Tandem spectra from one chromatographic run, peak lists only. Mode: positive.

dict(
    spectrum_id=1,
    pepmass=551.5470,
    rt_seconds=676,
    msms={549.629: 9, 549.384: 9, 548.333: 16, 509.551: 48, 508.541: 100, 504.240: 9, 482.257: 11, 481.262: 24, 430.924: 9, 354.382: 9, 256.262: 10, 249.071: 9, 226.970: 10, 226.945: 15}
)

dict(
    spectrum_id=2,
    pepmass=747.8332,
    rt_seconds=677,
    msms={747.843: 6, 745.556: 6, 712.375: 5, 711.380: 33, 710.381: 56, 709.378: 100, 693.347: 4, 635.449: 6, 226.950: 5}
)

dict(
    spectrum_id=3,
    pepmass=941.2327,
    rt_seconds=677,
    msms={701.440: 7, 634.875: 10, 523.596: 6, 522.600: 15, 498.887: 6, 495.564: 20, 494.564: 100, 438.500: 10, 430.909: 12, 362.926: 7, 310.894: 7, 256.971: 6, 226.950: 29, 158.961: 14}
)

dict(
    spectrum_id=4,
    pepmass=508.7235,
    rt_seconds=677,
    msms={506.549: 43, 505.539: 31, 470.326: 18, 469.333: 44, 465.239: 17, 389.985: 16, 371.163: 16, 285.298: 20, 284.298: 36, 274.278: 17, 257.266: 22, 256.261: 100, 226.951: 18, 142.942: 16}
)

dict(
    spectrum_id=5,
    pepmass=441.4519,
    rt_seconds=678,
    msms={439.507: 100, 438.502: 100, 438.392: 12, 438.240: 14, 437.971: 9, 406.219: 7, 391.693: 7, 372.180: 7, 331.193: 8, 315.154: 9, 264.322: 8, 242.289: 10, 217.103: 10, 129.984: 7}
)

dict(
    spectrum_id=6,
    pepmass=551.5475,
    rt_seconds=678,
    msms={549.480: 8, 548.857: 8, 548.587: 9, 515.279: 13, 509.549: 46, 508.542: 100, 482.059: 8, 481.265: 25, 469.217: 8, 467.269: 9, 287.160: 10, 265.968: 8, 158.963: 8, 157.049: 8}
)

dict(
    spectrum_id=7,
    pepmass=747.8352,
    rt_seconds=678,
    msms={712.380: 4, 711.380: 23, 710.384: 32, 709.380: 100, 693.354: 5}
)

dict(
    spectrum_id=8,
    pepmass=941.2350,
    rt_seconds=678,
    msms={875.599: 8, 770.858: 7, 566.878: 8, 564.475: 6, 523.600: 9, 522.593: 23, 496.569: 13, 495.804: 7, 495.572: 39, 494.564: 100, 430.917: 12, 372.867: 7, 265.961: 11, 226.950: 42}
)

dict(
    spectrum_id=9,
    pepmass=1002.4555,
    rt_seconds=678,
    msms={1000.707: 7, 943.638: 7, 838.836: 8, 770.836: 8, 702.868: 6, 566.931: 6, 496.571: 8, 495.566: 66, 494.564: 100, 430.919: 14, 418.869: 6, 362.929: 7, 226.951: 17, 122.922: 7}
)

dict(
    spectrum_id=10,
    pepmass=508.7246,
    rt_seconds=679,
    msms={506.547: 54, 506.392: 21, 505.547: 53, 469.330: 100, 441.297: 40, 360.344: 23, 320.226: 21, 285.302: 39, 284.295: 72, 270.314: 36, 257.266: 37, 256.262: 80, 226.952: 33, 111.039: 21}
)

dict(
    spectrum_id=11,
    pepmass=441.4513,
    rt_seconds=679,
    msms={439.505: 73, 439.344: 11, 438.503: 100, 438.240: 12, 406.712: 11, 406.215: 9, 372.175: 13, 346.059: 8, 333.170: 8, 295.231: 8, 226.955: 11, 197.970: 10, 161.018: 11, 143.914: 9}
)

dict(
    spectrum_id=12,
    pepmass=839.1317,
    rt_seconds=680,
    msms={773.484: 10, 771.487: 12, 703.905: 10, 702.861: 21, 634.869: 21, 566.896: 31, 498.903: 10, 495.569: 11, 469.950: 11, 430.914: 14, 409.220: 12, 362.925: 32, 226.951: 100, 158.963: 22}
)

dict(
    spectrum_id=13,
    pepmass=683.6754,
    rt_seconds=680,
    msms={681.433: 85, 663.465: 66, 651.917: 52, 624.864: 52, 614.343: 88, 613.338: 84, 383.135: 56, 379.927: 53, 331.168: 69, 311.290: 89, 257.064: 55, 226.954: 100, 195.069: 54, 111.046: 51}
)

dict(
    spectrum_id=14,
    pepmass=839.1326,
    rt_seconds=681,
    msms={837.583: 12, 835.553: 11, 771.486: 14, 730.500: 14, 702.858: 51, 566.885: 39, 496.357: 11, 469.941: 11, 430.914: 29, 362.921: 17, 316.140: 11, 304.986: 12, 226.950: 100, 158.964: 28}
)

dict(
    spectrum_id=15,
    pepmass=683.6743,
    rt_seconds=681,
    msms={681.558: 61, 681.510: 28, 615.354: 26, 613.331: 39, 593.429: 27, 415.179: 31, 412.156: 26, 320.856: 27, 265.961: 28, 249.150: 27, 239.052: 26, 226.959: 100, 158.963: 40, 156.172: 27}
)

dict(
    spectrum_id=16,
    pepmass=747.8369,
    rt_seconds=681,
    msms={712.381: 6, 711.379: 26, 710.384: 44, 709.379: 100, 693.346: 6}
)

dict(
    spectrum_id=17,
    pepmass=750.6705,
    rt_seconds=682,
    msms={712.383: 17, 711.380: 51, 710.385: 49, 709.382: 100}
)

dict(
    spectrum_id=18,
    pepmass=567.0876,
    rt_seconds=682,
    msms={565.353: 32, 565.297: 23, 530.523: 31, 522.558: 16, 430.909: 50, 363.933: 24, 362.927: 100, 294.936: 30, 265.960: 14, 226.950: 94, 215.103: 45, 200.062: 20, 159.970: 15, 158.964: 60}
)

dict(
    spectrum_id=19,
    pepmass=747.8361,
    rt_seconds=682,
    msms={712.384: 5, 711.381: 34, 710.384: 50, 709.381: 100, 693.349: 5}
)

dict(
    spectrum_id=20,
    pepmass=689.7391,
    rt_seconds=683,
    msms={687.467: 48, 687.397: 46, 686.445: 55, 578.373: 35, 577.367: 100, 465.250: 92, 448.232: 47, 420.790: 41, 403.233: 34, 313.148: 50, 282.001: 33, 267.174: 47, 226.949: 78, 158.960: 67}
)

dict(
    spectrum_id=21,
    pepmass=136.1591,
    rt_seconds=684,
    msms={134.100: 14, 134.075: 18, 133.007: 15, 129.995: 15, 121.087: 100, 120.081: 41, 116.110: 21, 107.071: 45, 106.067: 18}
)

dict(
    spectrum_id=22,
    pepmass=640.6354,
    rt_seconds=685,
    msms={638.683: 60, 638.604: 68, 637.392: 73, 637.298: 52, 569.312: 92, 465.193: 53, 399.069: 66, 376.207: 65, 375.214: 60, 362.931: 86, 336.925: 70, 226.946: 100, 137.107: 59, 130.163: 55}
)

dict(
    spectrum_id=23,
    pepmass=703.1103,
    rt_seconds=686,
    msms={701.399: 30, 569.301: 14, 566.885: 26, 498.902: 27, 430.913: 86, 362.926: 56, 346.156: 13, 345.161: 25, 294.931: 13, 289.102: 38, 227.951: 13, 226.951: 100, 158.963: 44, 147.116: 19}
)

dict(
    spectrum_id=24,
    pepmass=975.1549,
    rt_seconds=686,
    msms={970.650: 15, 913.658: 14, 839.835: 14, 838.847: 14, 809.865: 16, 770.847: 28, 702.859: 25, 566.897: 31, 362.923: 27, 300.003: 12, 294.939: 15, 265.960: 23, 226.952: 100, 105.056: 12}
)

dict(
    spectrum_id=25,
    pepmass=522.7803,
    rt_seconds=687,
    msms={520.576: 69, 519.814: 38, 471.009: 31, 461.261: 30, 455.307: 100, 416.178: 31, 388.850: 69, 347.824: 34, 320.857: 32, 286.995: 31, 271.320: 34, 270.314: 94, 250.071: 29, 227.124: 31}
)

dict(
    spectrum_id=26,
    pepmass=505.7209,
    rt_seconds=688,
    msms={503.540: 20, 503.285: 43, 457.267: 22, 438.234: 30, 437.231: 30, 410.946: 19, 352.710: 22, 340.363: 20, 284.295: 100, 270.323: 23, 256.261: 41, 254.280: 30, 184.887: 28, 147.119: 19}
)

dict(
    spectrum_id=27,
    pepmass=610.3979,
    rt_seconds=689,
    msms={607.419: 37, 578.131: 34, 447.895: 43, 400.981: 37, 357.070: 64, 356.069: 47, 355.070: 100, 299.067: 35, 281.050: 77, 267.003: 57, 226.953: 43, 225.041: 38, 221.085: 84, 158.963: 34}
)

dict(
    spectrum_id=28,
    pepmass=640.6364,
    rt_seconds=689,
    msms={638.463: 45, 638.355: 47, 638.209: 100, 573.346: 39, 570.405: 38, 569.312: 55, 542.840: 45, 456.835: 46, 440.954: 39, 362.926: 45, 266.231: 40, 226.950: 66, 210.964: 40, 122.095: 49}
)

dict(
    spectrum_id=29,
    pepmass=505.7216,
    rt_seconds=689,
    msms={503.803: 37, 503.284: 26, 454.495: 18, 438.234: 26, 437.233: 39, 352.351: 16, 285.295: 28, 284.293: 48, 256.262: 100, 200.200: 21, 166.085: 20, 155.142: 17, 127.143: 16, 124.941: 17}
)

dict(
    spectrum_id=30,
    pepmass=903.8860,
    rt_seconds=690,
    msms={899.588: 13, 770.854: 15, 702.867: 22, 634.884: 15, 566.885: 22, 498.894: 16, 494.564: 24, 430.915: 29, 374.164: 15, 362.928: 24, 301.014: 12, 283.263: 16, 226.950: 100, 158.962: 23}
)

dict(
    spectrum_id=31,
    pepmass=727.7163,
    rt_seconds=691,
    msms={725.599: 45, 689.880: 47, 684.439: 49, 679.529: 52, 521.909: 45, 521.259: 43, 521.173: 49, 413.309: 41, 391.257: 67, 320.896: 42, 253.019: 46, 226.950: 100, 214.149: 42, 158.965: 41}
)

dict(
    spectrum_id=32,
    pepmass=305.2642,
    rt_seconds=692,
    msms={303.248: 37, 303.139: 100, 303.099: 34, 262.752: 30, 231.078: 33, 217.086: 39, 158.028: 46, 144.034: 37, 122.852: 45}
)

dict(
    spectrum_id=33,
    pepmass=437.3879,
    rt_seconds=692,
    msms={434.294: 97, 373.180: 71, 372.173: 80, 371.156: 78, 367.054: 75, 357.153: 80, 339.290: 83, 315.947: 85, 315.162: 100, 252.893: 86, 184.889: 88, 167.082: 95, 152.150: 78, 119.086: 95}
)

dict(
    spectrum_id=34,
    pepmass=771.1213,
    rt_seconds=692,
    msms={702.865: 22, 634.878: 44, 582.791: 9, 566.890: 22, 498.900: 25, 430.917: 37, 362.925: 20, 294.943: 9, 265.960: 17, 230.924: 8, 226.951: 100, 158.964: 10, 150.132: 9, 115.074: 8}
)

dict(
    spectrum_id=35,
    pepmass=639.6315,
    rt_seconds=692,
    msms={637.550: 32, 637.442: 42, 637.386: 63, 636.446: 62, 619.396: 37, 569.310: 100, 567.311: 28, 375.200: 29, 352.834: 27, 310.317: 28, 283.268: 48, 226.954: 84, 133.086: 33, 118.968: 27}
)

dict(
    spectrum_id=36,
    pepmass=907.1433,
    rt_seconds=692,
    msms={905.564: 12, 770.849: 22, 702.878: 22, 634.878: 21, 566.885: 10, 498.899: 10, 495.566: 12, 494.563: 28, 430.919: 25, 362.926: 25, 349.138: 11, 227.951: 11, 226.952: 100, 158.962: 21}
)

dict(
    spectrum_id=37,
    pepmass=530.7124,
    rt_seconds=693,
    msms={430.950: 16, 430.919: 36, 429.654: 19, 398.376: 26, 351.918: 18, 329.249: 24, 311.207: 18, 310.884: 17, 306.096: 16, 226.954: 100, 216.925: 23, 159.962: 18, 158.962: 33, 155.097: 17}
)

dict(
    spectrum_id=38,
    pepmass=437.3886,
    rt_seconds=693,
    msms={435.366: 42, 435.277: 43, 435.230: 94, 397.472: 42, 371.222: 42, 363.180: 51, 320.861: 100, 315.148: 58, 270.986: 48, 265.968: 57, 217.109: 48, 215.254: 51, 186.883: 42, 184.884: 72}
)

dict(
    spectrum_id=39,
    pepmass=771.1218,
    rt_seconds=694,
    msms={702.868: 11, 634.876: 19, 566.896: 20, 502.027: 7, 498.960: 8, 498.901: 22, 494.576: 11, 430.915: 13, 402.938: 8, 401.934: 7, 362.923: 35, 265.969: 9, 226.950: 100, 158.963: 14}
)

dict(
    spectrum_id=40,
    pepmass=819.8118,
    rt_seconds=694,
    msms={817.657: 55, 817.557: 87, 816.530: 86, 815.512: 52, 761.518: 72, 759.500: 94, 709.413: 52, 498.902: 55, 354.891: 58, 323.112: 98, 305.099: 64, 294.959: 52, 277.107: 54, 226.951: 100}
)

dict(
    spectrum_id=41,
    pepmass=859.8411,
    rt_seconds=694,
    msms={857.724: 23, 857.522: 22, 790.552: 23, 494.563: 33, 456.266: 22, 430.987: 24, 362.924: 47, 285.174: 20, 265.959: 32, 243.942: 28, 227.952: 25, 226.951: 100, 129.986: 24, 122.099: 25}
)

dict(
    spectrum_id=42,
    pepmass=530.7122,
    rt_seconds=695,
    msms={528.553: 36, 528.476: 12, 527.289: 24, 489.106: 11, 399.369: 12, 398.371: 15, 380.239: 11, 362.922: 15, 325.060: 11, 227.953: 24, 226.949: 100, 158.963: 17, 158.020: 11, 120.986: 11}
)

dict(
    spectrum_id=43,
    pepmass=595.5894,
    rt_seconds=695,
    msms={593.516: 56, 563.884: 36, 526.296: 74, 525.286: 81, 456.835: 39, 430.921: 53, 362.922: 48, 312.324: 42, 282.308: 45, 272.288: 37, 254.280: 70, 227.973: 39, 226.950: 100, 184.884: 54}
)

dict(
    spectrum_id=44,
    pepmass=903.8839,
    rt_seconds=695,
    msms={834.766: 10, 770.853: 17, 738.964: 10, 634.880: 26, 566.893: 15, 498.902: 15, 495.560: 11, 494.567: 12, 430.908: 20, 362.924: 29, 265.957: 15, 226.952: 100, 197.973: 11, 158.964: 13}
)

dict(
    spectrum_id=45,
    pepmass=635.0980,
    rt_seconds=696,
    msms={633.434: 31, 633.106: 17, 632.100: 9, 569.319: 10, 521.298: 13, 498.896: 21, 469.928: 10, 431.912: 14, 430.911: 100, 362.925: 76, 294.936: 19, 226.951: 80, 217.112: 8, 158.962: 26}
)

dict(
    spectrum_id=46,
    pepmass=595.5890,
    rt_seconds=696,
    msms={593.516: 52, 593.349: 40, 592.630: 29, 532.486: 28, 527.298: 37, 526.292: 36, 525.283: 65, 494.565: 28, 362.926: 49, 282.325: 42, 226.951: 100, 184.887: 38, 158.965: 47, 129.988: 28}
)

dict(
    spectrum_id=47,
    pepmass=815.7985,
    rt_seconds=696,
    msms={813.643: 54, 812.616: 79, 760.500: 67, 759.507: 74, 757.542: 62, 708.559: 61, 704.122: 67, 495.559: 73, 456.316: 56, 430.917: 55, 325.213: 52, 226.948: 61, 197.987: 61, 158.962: 100}
)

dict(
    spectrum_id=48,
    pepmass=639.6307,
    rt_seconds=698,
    msms={637.456: 100, 636.460: 58, 569.312: 62, 543.379: 33, 502.581: 34, 470.305: 34, 333.956: 37, 283.265: 32, 265.962: 32, 257.141: 35, 249.223: 33, 162.994: 38, 158.965: 36, 129.991: 36}
)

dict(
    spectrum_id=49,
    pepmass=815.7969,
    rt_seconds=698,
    msms={812.635: 26, 809.747: 25, 748.525: 24, 583.892: 35, 498.897: 29, 401.932: 25, 381.310: 26, 362.157: 27, 280.096: 29, 271.094: 24, 226.950: 100, 223.144: 24, 200.953: 26, 158.962: 33}
)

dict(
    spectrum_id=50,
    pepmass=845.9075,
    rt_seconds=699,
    msms={843.655: 31, 843.514: 42, 842.662: 22, 785.587: 68, 702.892: 25, 673.475: 43, 469.920: 23, 298.103: 21, 297.097: 50, 279.087: 100, 251.095: 31, 226.951: 71, 189.087: 32, 158.966: 21}
)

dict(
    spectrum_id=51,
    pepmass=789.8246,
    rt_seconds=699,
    msms={729.529: 26, 711.411: 21, 709.383: 33, 677.416: 25, 617.400: 22, 583.875: 22, 494.568: 23, 297.097: 28, 280.084: 40, 279.085: 100, 251.092: 40, 243.938: 20, 233.080: 42, 226.951: 38}
)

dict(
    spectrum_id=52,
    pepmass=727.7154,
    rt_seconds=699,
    msms={710.807: 42, 686.438: 52, 673.471: 66, 618.401: 46, 524.827: 55, 439.272: 47, 328.140: 42, 297.098: 49, 279.083: 56, 226.950: 100, 217.089: 41, 215.065: 55, 181.048: 60, 135.005: 43}
)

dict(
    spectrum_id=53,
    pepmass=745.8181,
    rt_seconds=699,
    msms={710.383: 15, 709.380: 100, 694.342: 6, 693.345: 9, 226.952: 9}
)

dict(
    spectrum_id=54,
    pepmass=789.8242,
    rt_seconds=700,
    msms={787.443: 51, 731.531: 31, 727.455: 28, 709.376: 32, 617.392: 27, 447.920: 26, 430.916: 34, 420.887: 37, 297.093: 44, 280.094: 29, 279.088: 74, 233.076: 39, 227.954: 22, 226.952: 100}
)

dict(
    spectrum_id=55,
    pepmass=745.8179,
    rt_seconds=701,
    msms={710.383: 30, 709.380: 100, 693.339: 4, 688.521: 5, 653.316: 8, 521.309: 5, 469.914: 4, 265.962: 6, 226.951: 12, 200.947: 8, 158.967: 5}
)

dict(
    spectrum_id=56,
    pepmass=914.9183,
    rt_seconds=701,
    msms={854.581: 8, 846.618: 12, 845.602: 30, 644.925: 8, 566.910: 9, 496.567: 19, 495.570: 28, 494.564: 100, 418.186: 9, 362.929: 10, 336.922: 8, 226.953: 27, 189.049: 10, 158.961: 10}
)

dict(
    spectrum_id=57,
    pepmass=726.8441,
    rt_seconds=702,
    msms={723.417: 46, 723.318: 40, 687.427: 49, 686.433: 100, 685.431: 41, 681.524: 42, 657.359: 62, 618.415: 39, 551.385: 49, 327.142: 50, 309.132: 39, 235.060: 42, 226.953: 70, 163.073: 46}
)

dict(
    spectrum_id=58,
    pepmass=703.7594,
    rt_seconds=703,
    msms={701.388: 13, 592.389: 41, 591.387: 100, 566.890: 16, 498.903: 16, 480.266: 9, 479.262: 37, 462.257: 9, 461.250: 9, 430.914: 64, 367.134: 8, 362.924: 22, 226.951: 61, 158.965: 16}
)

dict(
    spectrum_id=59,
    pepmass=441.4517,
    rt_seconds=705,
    msms={439.507: 56, 439.480: 85, 439.306: 38, 439.232: 38, 438.502: 100, 438.464: 48, 438.234: 83, 406.211: 33, 371.251: 33, 276.116: 33, 265.965: 33, 238.905: 35, 214.257: 35, 109.061: 46}
)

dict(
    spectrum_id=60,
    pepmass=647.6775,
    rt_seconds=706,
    msms={536.317: 56, 535.321: 100, 479.258: 23, 476.307: 19, 475.300: 27, 430.914: 22, 423.197: 42, 405.191: 22, 226.951: 57, 211.061: 95, 193.048: 19, 189.096: 21, 174.932: 20, 140.144: 19}
)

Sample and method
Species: Cyanobacteria
Mass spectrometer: maXis
Preparation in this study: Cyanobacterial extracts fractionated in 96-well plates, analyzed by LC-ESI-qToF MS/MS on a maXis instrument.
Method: LC-ESI-qToF MS/MS, maXis
Study: Cyanobacteria
Accession: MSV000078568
